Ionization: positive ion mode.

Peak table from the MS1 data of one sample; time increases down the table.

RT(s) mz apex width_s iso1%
882 158.969 3.3e1 5 -
882 532.485 3.2e1 4 -
882 243.886 7.0e1 12 -
882 141.986 6.6e1 7 -
882 284.911 6.4e1 5 -
882 174.963 3.1e1 7 -
883 467.445 4.0e1 6 -
883 149.025 4.0e1 15 -
883 443.338 3.7e1 12 -
883 566.558 4.5e1 11 -
883 584.477 3.8e1 5 -
883 141.960 3.3e1 5 -
884 256.262 9.9e1 5 -
884 452.407 9.1e1 24 -
884 542.443 5.6e1 8 47
884 571.477 3.9e1 6 -
884 566.566 3.9e1 9 -
884 604.569 3.6e1 11 -
884 483.405 3.5e1 4 -
884 614.487 8.4e1 13 -
884 509.478 4.0e1 5 -
885 140.997 7.6e1 71 -
885 419.340 3.7e1 3 -
885 672.543 3.3e1 3 -
885 442.446 3.1e1 7 -
885 186.982 8.1e1 26 -
885 482.401 7.0e1 5 -
885 504.454 5.3e1 13 -
885 469.335 4.9e1 5 -
885 408.361 4.7e1 4 -
885 423.343 4.6e1 5 -
885 468.461 3.8e1 6 -
886 475.413 5.3e1 6 -
886 507.465 4.1e1 6 -
886 580.584 3.0e1 3 -
886 584.485 5.2e1 6 -
886 548.512 4.2e1 18 -
886 419.347 3.7e1 5 -
886 520.485 3.7e1 4 -
886 427.391 3.2e1 5 -
